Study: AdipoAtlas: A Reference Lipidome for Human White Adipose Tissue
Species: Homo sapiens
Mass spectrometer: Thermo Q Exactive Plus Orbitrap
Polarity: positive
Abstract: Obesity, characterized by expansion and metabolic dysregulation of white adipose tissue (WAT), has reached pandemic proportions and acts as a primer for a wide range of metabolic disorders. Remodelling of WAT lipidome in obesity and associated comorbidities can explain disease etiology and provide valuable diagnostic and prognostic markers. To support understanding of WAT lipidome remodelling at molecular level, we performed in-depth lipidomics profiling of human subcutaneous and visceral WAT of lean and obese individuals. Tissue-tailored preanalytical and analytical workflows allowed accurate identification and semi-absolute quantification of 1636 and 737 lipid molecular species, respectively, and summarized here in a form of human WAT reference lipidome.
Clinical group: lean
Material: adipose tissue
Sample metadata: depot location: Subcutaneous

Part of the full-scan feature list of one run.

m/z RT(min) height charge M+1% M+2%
526.294 5.65 3.6e5 1 30 -
445.790 5.66 1.1e6 - - -
530.325 5.66 2.6e5 1 44 -
791.524 5.67 3.6e5 - - -
194.054 5.68 9.2e5 - - -
196.052 5.68 8.8e5 1 8 -
524.351 5.68 3.1e5 - - -
150.105 5.68 1.4e6 - - -
202.180 5.70 3.5e5 - - -
528.309 5.70 2.6e5 - - -
489.777 5.71 3.0e5 - - -
150.105 5.72 2.6e6 1 20 89
214.085 5.72 4.4e5 - - -
524.275 5.73 2.2e5 - - -
487.299 5.74 2.6e6 2 45 -
224.128 5.74 1.0e6 - - -
672.453 5.74 7.0e5 1 42 -
153.114 5.74 5.6e5 - - -
151.098 5.74 5.4e5 - - -
163.098 5.74 3.4e5 - - -
504.308 5.74 3.2e5 - - -
215.089 5.75 5.7e5 - - -
214.086 5.75 3.8e5 - - -
814.039 5.76 2.3e5 - - -
224.128 5.77 1.2e6 1 13 -
764.496 5.77 9.4e5 1 15 -
481.312 5.77 3.3e5 - - -
576.341 5.77 2.7e5 2 59 -
483.328 5.77 2.3e5 - - -
509.335 5.78 3.6e5 - - -
170.129 5.79 5.0e5 - - -
763.493 5.80 2.4e6 2 80 -
480.309 5.80 1.2e6 - - -
482.325 5.80 1.1e6 - - -
365.278 5.80 9.5e5 1 22 -
753.614 5.80 8.2e5 1 41 11
813.537 5.80 3.5e5 - - -
240.232 5.80 2.7e5 - - -
486.347 5.80 2.2e5 - - -
285.026 5.80 4.2e5 - - -
210.134 5.80 4.2e5 - - -
515.676 5.80 3.7e5 - - -
244.050 5.80 3.3e5 - - -
203.023 5.80 3.2e5 - - -
262.060 5.81 9.0e5 1 10 -
161.968 5.81 7.7e5 - - -
203.032 5.81 7.0e5 - - -
209.040 5.81 5.7e5 - - -
381.252 5.81 3.2e5 - - -
475.294 5.81 2.5e5 - - -
286.311 5.82 4.2e5 - - -
266.019 5.82 3.0e5 - - -
361.012 5.82 2.8e5 - - -
443.273 5.82 2.7e5 2 49 -
153.114 5.83 5.0e5 - - -
214.085 5.83 4.9e5 - - -
216.160 5.84 5.3e5 - - -
478.293 5.85 9.7e5 1 32 -
200.005 5.86 1.7e6 - - -
777.508 5.86 8.7e5 2 91 -
515.341 5.86 6.2e5 - - -
454.293 5.86 6.1e5 1 29 -
786.509 5.86 5.5e5 - - -
533.718 5.86 2.3e5 3 90 -
474.291 5.87 2.0e6 2 50 -
800.023 5.87 5.1e5 - - -
465.778 5.87 3.2e5 2 50 -
216.097 5.90 4.3e5 - - -
539.026 5.90 3.4e5 3 92 -
529.682 5.91 6.4e5 - - -
302.197 5.91 3.5e5 1 25 -
787.010 5.91 2.2e5 - - -
543.313 5.92 4.1e5 - - -
785.506 5.93 1.5e6 2 73 -
799.521 5.93 6.9e5 1 38 -
496.304 5.93 7.9e5 2 52 -
530.017 5.93 4.7e5 3 71 -
260.167 5.93 2.5e5 - - -
342.176 5.94 9.4e5 - - -
214.085 5.94 4.0e5 - - -
467.302 5.94 3.2e5 2 41 -
489.777 5.95 3.4e5 2 44 -
214.096 5.95 2.8e5 - - -
531.334 5.95 2.5e5 - - -
222.005 5.96 2.1e6 - - -
198.989 5.96 1.4e6 - - -
198.951 5.96 6.3e5 - - -
239.978 5.96 4.8e5 - - -
476.769 5.96 3.9e5 - - -
218.937 5.96 3.7e5 - - -
258.963 5.96 3.6e5 - - -
165.001 5.96 3.5e5 - - -
240.016 5.96 2.8e5 - - -
282.950 5.97 1.1e6 - - -
164.921 5.97 9.7e5 - - -
209.040 5.97 8.7e5 - - -
157.084 5.97 7.6e5 - - -
347.132 5.97 7.5e5 - - -
369.113 5.97 7.2e5 - - -
245.079 5.97 6.9e5 - - -
